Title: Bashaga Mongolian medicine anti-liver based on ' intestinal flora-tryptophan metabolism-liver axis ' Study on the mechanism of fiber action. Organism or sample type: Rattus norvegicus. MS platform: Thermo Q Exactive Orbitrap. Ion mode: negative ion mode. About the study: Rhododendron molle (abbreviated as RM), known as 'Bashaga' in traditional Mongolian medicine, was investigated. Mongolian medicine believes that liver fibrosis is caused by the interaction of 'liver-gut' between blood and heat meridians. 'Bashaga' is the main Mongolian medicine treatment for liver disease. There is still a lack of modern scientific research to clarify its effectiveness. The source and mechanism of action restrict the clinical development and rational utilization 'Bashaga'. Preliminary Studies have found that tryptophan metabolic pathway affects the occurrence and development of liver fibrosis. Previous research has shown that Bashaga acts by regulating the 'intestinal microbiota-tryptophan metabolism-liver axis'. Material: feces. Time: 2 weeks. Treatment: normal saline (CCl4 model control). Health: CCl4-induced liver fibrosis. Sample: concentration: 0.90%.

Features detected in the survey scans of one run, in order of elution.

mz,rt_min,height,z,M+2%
457.1173,3.04,1.5e5,-,-
335.0806,3.04,1.4e5,-,-
243.0871,3.04,1.4e5,-,-
439.1067,3.04,1.3e5,-,-
196.0609,3.04,1.3e5,-,-
261.0802,3.04,1.3e5,-,-
433.1146,3.04,1.2e5,-,-
317.0699,3.04,1.2e5,-,-
347.0803,3.04,1.2e5,-,-
197.0812,3.04,1.2e5,-,-
199.0607,3.04,1.0e5,-,-
255.0622,3.04,9.9e4,-,-
377.1022,3.04,9.5e4,-,-
347.1712,3.04,9.4e4,-,-
287.1137,3.04,8.7e4,-,-
255.0874,3.07,4.1e5,-,-
365.1272,3.07,3.8e5,-,-
435.2056,3.07,3.0e5,1,-
135.8937,3.07,2.6e5,-,-
262.0721,3.07,1.9e5,-,-
261.0879,3.07,1.8e5,-,-
129.0545,3.07,1.6e5,-,-
437.1709,3.07,1.3e5,-,-
132.8991,3.07,1.3e5,-,-
417.1587,3.07,1.2e5,-,-
681.2758,3.07,9.8e4,-,-
216.0127,3.07,9.3e4,-,-
379.1062,3.07,7.4e4,-,-
361.1869,3.07,7.0e4,-,-
216.0954,3.07,6.5e4,-,-
262.1379,3.07,6.4e4,-,-
159.0653,3.11,4.7e5,-,-
269.1031,3.11,3.9e5,-,-
515.1230,3.11,2.6e5,-,-
327.1451,3.11,1.9e5,-,-
233.1392,3.11,1.3e5,-,-
391.1981,3.11,1.1e5,-,-
295.1300,3.11,1.1e5,-,-
467.1016,3.14,4.6e5,-,-
287.0960,3.14,4.3e5,-,-
